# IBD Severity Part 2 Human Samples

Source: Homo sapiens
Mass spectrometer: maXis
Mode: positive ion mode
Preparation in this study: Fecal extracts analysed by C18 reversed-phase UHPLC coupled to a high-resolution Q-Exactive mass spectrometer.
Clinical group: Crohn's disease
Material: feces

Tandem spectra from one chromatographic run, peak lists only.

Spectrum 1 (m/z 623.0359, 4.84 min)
mz,intensity
289.945,4
331.953,6
351.962,5
353.956,3
393.972,14
413.979,8
415.975,11
455.988,12
457.986,4
475.994,14
477.989,26
540.006,78
541.009,9
558.017,26
623.032,100

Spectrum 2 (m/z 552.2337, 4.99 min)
mz,intensity
93.071,3
107.088,2
121.097,2
133.105,3
135.117,3
161.131,3
192.882,2
207.050,2
215.178,3
263.102,3
269.105,3
272.999,2
319.159,2
331.055,2
357.280,7
359.189,2
395.226,44
396.236,9
413.237,100
414.241,26
415.244,5
431.250,40
432.251,9
433.267,3
449.260,10
450.265,2
488.154,2
493.193,39
494.195,15
495.184,4
511.207,31
512.206,11
513.205,4
529.207,17
530.215,5
549.392,2

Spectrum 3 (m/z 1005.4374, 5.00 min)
mz,intensity
262.885,9
274.886,3
292.890,5
357.279,14
358.288,2
379.261,3
436.321,2
511.169,2
512.202,3
517.225,16
518.228,8
533.212,3
545.217,2
613.144,14
614.150,3
631.154,25
632.159,9
633.147,5
637.159,7
649.163,100
650.164,31
651.161,23
652.148,2
990.498,2
1005.432,16

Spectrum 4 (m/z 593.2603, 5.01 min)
mz,intensity
81.072,3
95.084,3
109.101,3
149.133,3
161.133,6
163.148,6
175.150,3
201.165,5
243.210,2
343.165,3
395.227,37
396.233,9
397.230,3
413.237,72
414.241,16
415.240,4
417.232,2
429.121,2
431.247,37
432.249,9
433.251,2
449.262,10
450.258,2
493.193,72
494.198,27
495.198,9
497.182,2
511.205,100
512.206,27
513.208,10
514.205,3
529.216,40
530.218,12
531.220,3
547.225,2

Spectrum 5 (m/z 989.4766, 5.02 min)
mz,intensity
142.939,29
160.951,5
161.136,3
195.140,3
357.280,18
358.283,6
497.203,3
512.219,5
517.220,100
518.224,24
519.230,5
535.235,13
536.236,4
615.178,3
644.010,3
891.502,3
903.168,3

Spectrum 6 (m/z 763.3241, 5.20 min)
mz,intensity
299.140,100
300.140,9
301.152,13
338.132,9
354.122,18
356.082,5
356.137,43
358.148,6
459.178,23
477.187,91
478.193,34
479.204,10
583.250,5
605.236,5
622.033,6
640.247,43
640.330,5
641.252,19
642.253,9

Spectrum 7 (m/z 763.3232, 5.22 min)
mz,intensity
241.134,6
287.143,3
299.140,100
300.145,21
301.151,9
310.127,5
324.105,6
338.124,7
339.125,5
354.121,33
355.126,3
356.137,46
358.144,4
449.294,3
459.180,23
460.181,8
462.193,4
477.187,97
478.194,27
479.202,10
480.199,4
506.235,3
622.035,3
622.240,6
623.250,3
639.256,3
640.248,52
641.252,24
642.257,3
643.252,4
745.308,6

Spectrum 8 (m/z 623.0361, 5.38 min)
mz,intensity
289.944,5
331.955,7
351.962,7
393.971,14
395.969,3
413.978,9
415.975,9
455.986,13
475.993,14
477.989,25
478.989,4
540.006,73
541.008,9
558.018,24
623.032,100

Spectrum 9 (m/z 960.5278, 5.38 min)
mz,intensity
127.039,3
141.019,9
145.051,5
159.029,7
163.061,24
177.040,7
193.161,3
195.175,3
201.165,4
203.179,7
207.176,5
217.195,4
218.196,3
221.190,5
231.173,3
233.192,5
247.208,3
321.082,4
325.112,5
339.095,9
383.332,4
405.352,10
411.370,3
423.363,74
424.365,31
425.369,5
441.373,100
442.378,29
443.382,4
581.382,7
599.393,28
600.399,10
601.401,3
617.409,6
618.402,3
635.418,6

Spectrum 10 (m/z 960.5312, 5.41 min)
mz,intensity
141.019,9
145.050,11
159.029,6
163.061,29
164.064,3
177.040,8
193.161,2
203.181,7
207.175,5
217.198,6
219.177,3
221.192,5
229.199,3
233.190,4
247.208,3
315.268,3
321.082,9
325.113,9
339.093,10
383.332,5
405.353,8
423.362,83
424.367,21
425.373,6
441.374,100
442.377,34
443.382,4
459.377,3
581.390,5
599.392,23
600.401,9
601.397,4
617.402,8
618.409,5
635.415,7
636.421,6

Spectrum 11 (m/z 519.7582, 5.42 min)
mz,intensity
139.113,6
163.149,5
175.148,6
189.172,5
198.026,6
203.182,7
212.040,5
252.040,9
270.054,14
279.057,100
280.053,5
295.242,6
297.260,6
308.187,5
309.116,5
381.075,6
423.084,23
423.372,6
424.083,8
441.085,6
497.083,53
498.088,9
499.238,93
499.740,72
500.239,13
501.257,6
508.238,23
508.752,17
509.245,6
517.222,15
518.224,6

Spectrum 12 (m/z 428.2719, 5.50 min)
mz,intensity
109.104,2
145.104,3
193.125,2
213.167,5
221.155,2
245.158,5
262.187,2
337.248,6
338.262,3
355.264,100
356.268,21
357.274,6
373.274,13

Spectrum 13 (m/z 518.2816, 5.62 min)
mz,intensity
395.228,29
396.228,7
413.236,41
414.240,11
415.234,2
431.247,74
432.254,29
433.256,4
449.257,59
450.260,20
451.263,5
467.269,100
468.272,37
469.276,7
485.282,4

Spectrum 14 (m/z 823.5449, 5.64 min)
mz,intensity
357.278,23
358.281,9
413.236,9
414.233,5
431.248,30
432.252,9
449.258,46
450.260,15
451.263,2
467.268,79
468.271,23
469.272,4
485.277,2
769.521,2
770.507,2
787.519,7
788.528,5
805.526,13
806.532,9
823.539,100

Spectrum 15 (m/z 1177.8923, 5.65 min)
mz,intensity
339.267,3
357.280,100
358.284,24
359.286,4
375.290,35
376.294,9
749.570,5
750.577,4
767.581,4

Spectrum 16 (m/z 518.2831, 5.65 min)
mz,intensity
395.225,27
396.231,8
413.237,51
414.244,10
415.239,2
431.248,100
432.254,26
433.253,6
449.258,70
450.263,22
451.263,5
467.268,97
468.272,29
469.273,9
485.278,4

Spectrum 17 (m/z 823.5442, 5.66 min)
mz,intensity
339.267,3
357.280,36
358.284,9
413.238,11
414.240,4
431.248,29
432.251,7
433.258,2
449.261,44
450.262,13
451.265,2
467.271,78
468.270,20
469.276,5
471.264,2
485.276,4
573.356,2
769.513,3
787.517,10
788.522,5
805.528,11
806.529,5
807.532,3
821.452,2
823.539,100

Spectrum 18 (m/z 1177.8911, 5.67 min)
mz,intensity
339.271,3
357.280,100
358.284,25
359.287,4
375.291,30
376.295,10
749.572,5
750.579,3
767.580,3

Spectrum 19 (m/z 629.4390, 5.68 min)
mz,intensity
175.149,3
195.139,2
201.168,3
215.182,3
275.204,3
355.265,3
357.280,100
358.283,27
359.283,4
413.242,12
414.244,4
431.246,19
432.248,3
449.257,18
450.255,3
467.262,2
507.711,3
568.170,3

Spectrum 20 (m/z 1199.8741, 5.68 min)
mz,intensity
357.278,2
415.284,100
416.284,28
417.289,5
807.574,20
808.576,3
809.578,3

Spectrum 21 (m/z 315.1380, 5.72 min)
mz,intensity
99.996,4
120.083,8
124.075,10
146.928,4
158.027,4
162.022,5
162.090,7
180.103,100
181.107,10
204.039,7
205.042,6
206.050,5
222.044,14
224.062,13
240.057,21
246.933,4
258.064,10

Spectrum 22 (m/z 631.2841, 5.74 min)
mz,intensity
180.103,6
224.067,9
313.162,6
327.100,19
329.118,27
333.119,16
339.098,5
345.114,47
346.112,5
347.128,56
348.133,8
357.118,5
359.129,7
363.124,30
365.142,60
366.144,11
377.142,13
382.123,8
383.126,6
387.129,17
400.139,6
401.137,15
450.177,14
452.193,7
465.210,6
504.179,9
506.193,47
507.199,22
508.212,43
510.203,8
524.204,14
525.208,7
606.032,5
615.275,6
629.263,100
631.278,44

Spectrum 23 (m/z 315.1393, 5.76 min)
mz,intensity
94.066,2
120.080,6
122.060,5
123.065,2
124.077,12
138.092,5
166.087,5
180.103,100
181.105,12
196.065,2
200.062,3
204.035,19
206.052,3
210.046,3
222.044,27
223.048,3
224.056,4
228.056,2
240.055,19
241.066,3
242.070,4
258.066,15
301.156,12
303.174,4

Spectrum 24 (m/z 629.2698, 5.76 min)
mz,intensity
180.103,19
301.158,12
327.100,13
329.119,41
330.118,6
339.101,7
341.120,7
345.112,43
347.131,56
348.132,9
357.113,21
359.134,20
363.128,25
364.128,7
365.136,54
366.155,9
375.123,10
377.137,15
382.117,7
399.124,8
400.144,7
401.137,15
450.174,20
452.188,8
462.210,11
480.231,6
504.181,13
505.180,11
506.194,62
507.199,14
508.210,25
509.201,5
509.232,8
524.207,14
525.211,5
629.267,100

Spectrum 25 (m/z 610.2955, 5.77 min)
mz,intensity
180.103,26
202.085,24
203.091,4
301.157,36
302.160,6
303.172,32
304.177,10
311.138,100
312.140,8
313.154,94
314.163,7
323.137,76
324.139,12
325.153,76
326.156,19
328.102,5
343.168,7
365.143,5
446.251,6
468.252,26
488.216,26
490.230,35
506.210,5
508.210,5
525.476,4

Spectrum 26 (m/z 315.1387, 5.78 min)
mz,intensity
93.071,2
94.065,2
95.086,2
120.082,3
122.062,16
124.078,13
166.091,4
179.095,2
180.103,100
181.106,17
182.048,2
192.103,4
196.068,2
200.067,2
204.035,24
205.040,8
210.043,2
218.051,4
222.046,30
223.047,5
224.062,6
240.058,32
241.061,2
242.070,7
258.066,13
272.085,2
301.157,6
303.174,3

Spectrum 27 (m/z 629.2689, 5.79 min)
mz,intensity
180.104,7
327.109,19
329.118,23
336.991,6
341.119,6
345.116,56
346.110,15
347.125,62
348.136,7
357.111,22
359.104,6
363.122,40
365.135,35
367.142,5
378.145,5
381.116,10
383.128,7
399.127,11
400.126,13
401.138,10
448.153,6
450.171,12
451.177,5
462.209,8
478.202,5
504.182,20
505.189,6
506.197,59
507.197,22
508.211,43
509.214,8
522.191,6
524.205,9
526.209,6
627.244,12
629.269,100

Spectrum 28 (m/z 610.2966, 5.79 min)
mz,intensity
202.085,35
301.160,17
303.174,12
311.139,100
313.152,75
323.138,94
324.143,16
325.155,43
463.152,7
464.899,7
488.216,33
489.206,9
490.234,24
510.522,7
583.710,6

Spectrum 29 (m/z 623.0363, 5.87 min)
mz,intensity
289.947,3
290.929,4
331.957,6
351.960,4
393.971,12
413.976,8
415.973,8
455.986,13
457.985,4
475.992,16
477.990,27
540.007,65
541.010,10
558.017,22
623.032,100

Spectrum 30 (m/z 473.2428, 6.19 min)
mz,intensity
80.947,3
395.226,16
413.242,21
414.238,2
431.250,80
432.247,9
441.092,2
449.258,100
450.261,9
467.266,13
468.269,3
